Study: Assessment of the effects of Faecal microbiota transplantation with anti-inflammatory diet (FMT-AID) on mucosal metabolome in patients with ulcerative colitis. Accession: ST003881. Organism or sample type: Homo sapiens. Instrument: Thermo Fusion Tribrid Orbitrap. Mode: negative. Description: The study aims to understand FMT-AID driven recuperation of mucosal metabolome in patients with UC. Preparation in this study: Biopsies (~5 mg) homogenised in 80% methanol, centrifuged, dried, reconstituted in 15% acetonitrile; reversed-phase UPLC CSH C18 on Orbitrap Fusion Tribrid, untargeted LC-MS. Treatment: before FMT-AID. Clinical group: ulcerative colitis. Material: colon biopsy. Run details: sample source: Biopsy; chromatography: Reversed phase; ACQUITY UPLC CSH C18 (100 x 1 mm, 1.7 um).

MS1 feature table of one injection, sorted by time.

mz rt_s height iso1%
153.0192 683 8.6e3 -
850.5613 683 8.0e3 -
391.2257 685 1.0e5 22
375.2307 685 4.0e4 -
434.3044 685 1.6e4 -
255.1968 685 1.3e4 -
377.2465 685 1.3e4 -
298.2471 685 1.2e4 -
289.1481 685 1.0e4 -
788.5456 687 3.9e4 -
418.2447 687 2.8e4 -
750.5859 687 1.8e4 -
390.3019 687 1.5e4 -
311.1792 687 1.2e4 -
526.3056 687 1.2e4 -
135.0311 687 8.4e3 -
536.2088 689 4.8e4 -
973.7965 689 3.8e4 60
437.2677 689 3.7e4 27
566.2416 689 2.9e4 -
401.2464 689 2.5e4 -
873.5715 689 2.4e4 -
162.9823 689 1.6e4 -
488.1512 689 1.4e4 -
449.1481 689 1.4e4 -
409.2722 689 9.9e3 -
419.3016 690 5.6e4 -
468.3095 690 5.5e4 29
486.2991 690 5.0e4 37
436.3029 690 4.4e4 -
325.2173 690 2.9e4 -
400.3433 690 2.6e4 -
431.1755 690 1.9e4 -
401.1426 690 1.8e4 -
369.2050 690 1.7e4 -
321.2436 690 1.4e4 -
227.2017 690 1.3e4 -
276.1606 690 8.5e3 -
420.2603 692 1.5e4 -
449.3122 694 1.1e5 24
277.2175 694 3.8e4 -
409.2362 694 2.9e4 -
717.5277 694 1.6e4 -
312.9730 694 1.6e4 -
367.2436 694 1.4e4 -
145.0869 694 1.3e4 -
810.5659 694 1.1e4 -
114.0559 694 1.1e4 -
516.3460 694 1.0e4 -
831.5961 694 1.0e4 -
381.2320 694 9.1e3 -
585.5188 694 8.3e3 -
311.2287 694 8.1e3 -
389.2101 694 6.8e3 -
209.0948 696 1.2e5 -
580.4950 696 9.5e4 35
776.5455 696 8.1e4 48
749.5833 696 3.9e4 -
854.5926 696 3.2e4 43
508.3411 696 2.4e4 -
872.5646 696 2.4e4 -
511.3039 696 2.1e4 -
764.5455 696 2.0e4 46
596.5262 696 1.7e4 -
812.5820 696 1.6e4 -
89.3973 696 1.5e4 -
801.5493 696 1.2e4 -
810.5300 696 1.2e4 -
321.2111 696 1.1e4 -
515.3050 696 1.0e4 -
493.2936 696 9.4e3 -
694.6361 696 8.0e3 -
626.5369 697 3.5e4 -
550.3517 697 2.8e4 -
568.4949 697 2.8e4 42
355.1952 697 2.1e4 -
187.9418 697 1.5e4 -
506.2869 697 1.3e4 -
703.2786 697 9.6e3 -
417.2413 699 1.1e5 -
231.9318 699 1.0e5 -
483.2730 699 8.3e4 26
597.3050 699 6.2e4 32
443.2478 699 4.4e4 -
496.2683 699 4.3e4 28
265.1567 699 3.0e4 -
327.1639 699 2.7e4 -
489.2532 699 2.1e4 -
339.1639 699 2.1e4 -
325.1958 699 1.4e4 -
379.2688 699 1.4e4 -
570.4661 699 1.1e4 -
598.5057 699 1.1e4 -
232.9319 699 1.1e4 -
125.0355 699 9.5e3 -
774.5295 699 9.2e3 -
522.2839 701 9.1e4 30
571.2891 701 5.0e4 -
580.3623 701 4.1e4 29
750.5298 701 3.5e4 47
370.2965 701 3.3e4 -
584.5269 701 3.3e4 49
392.2081 701 2.3e4 -
800.5457 701 2.0e4 -
408.2159 701 2.0e4 -
462.3183 701 2.0e4 -
621.3061 701 2.0e4 -
378.3015 701 1.7e4 -
429.2861 701 1.6e4 -
311.1794 701 1.4e4 -
544.2678 701 1.1e4 -
126.0307 701 1.0e4 -
339.2122 701 9.7e3 -
670.4606 701 9.7e3 -
520.3774 701 9.2e3 -
455.1954 701 8.6e3 -
249.1134 701 8.2e3 -
657.3316 701 7.7e3 -
530.2867 703 9.2e4 26
600.3239 703 3.5e4 -
592.2573 703 2.9e4 -
562.2246 703 2.4e4 -
91.0015 703 2.3e4 -
494.3255 703 1.7e4 -
353.1795 703 1.5e4 -
299.1602 703 1.3e4 -
210.0982 703 1.1e4 -
550.3152 703 1.1e4 -
463.2834 703 1.0e4 -
412.9668 703 1.0e4 -
295.1375 703 9.4e3 -
173.5379 705 4.6e4 -
253.2174 705 2.2e4 -
462.2799 705 1.6e4 -
353.3062 705 1.3e4 -
311.1581 705 1.1e4 -
339.1879 705 8.1e3 -
492.3098 706 2.9e4 -
401.1481 706 2.1e4 -
393.2408 706 1.6e4 -
307.1590 706 1.0e4 -
245.0490 706 8.6e3 -
159.0298 706 8.3e3 -
146.9232 708 1.2e5 -
353.1427 708 3.6e4 -
412.1925 708 1.8e4 -
572.2920 708 1.4e4 -
548.2981 708 1.3e4 -
336.1597 708 1.1e4 -
267.1551 708 9.5e3 -
375.2754 710 1.2e5 20
552.3674 710 1.2e5 35
309.1747 710 6.3e4 17
90.9940 710 3.2e4 -
324.8825 710 2.3e4 -
148.9389 710 2.0e4 -
510.2533 710 1.6e4 -
174.9603 710 1.5e4 -
305.9176 710 1.2e4 -
325.1482 710 1.2e4 -
174.9815 710 1.1e4 -
254.6231 710 1.1e4 -
244.9479 710 1.0e4 -
365.2465 712 7.0e4 20
341.1794 712 5.6e4 -
91.0049 712 5.3e4 -
148.9187 712 4.5e4 -
429.1952 712 3.6e4 -
160.9767 712 2.5e4 -
207.0122 712 1.6e4 -
104.9288 712 1.4e4 -
367.1586 712 1.3e4 -
537.3265 712 1.3e4 -
174.9309 712 1.2e4 -
518.2865 712 1.2e4 -
83.9307 712 1.0e4 -
355.1674 712 1.0e4 -
469.1578 712 9.3e3 -
596.2928 712 8.7e3 -
599.3207 713 1.1e5 -
393.1719 713 5.4e4 21
369.1743 713 5.4e4 22
379.1562 713 4.9e4 -
333.1355 713 4.1e4 -
102.9333 713 3.9e4 -
302.6337 713 3.6e4 35
281.1430 713 2.6e4 -
419.2398 713 1.6e4 -
441.1268 713 1.5e4 -
230.9970 713 1.4e4 -
197.0092 713 1.2e4 -
279.1274 713 1.2e4 -
395.1058 713 1.1e4 -
372.9016 715 1.1e5 -
194.9243 715 7.7e4 -
464.3148 715 6.7e4 24
260.9164 715 5.9e4 -
322.8869 715 5.2e4 -
407.1876 715 3.5e4 -
390.8744 715 3.1e4 -
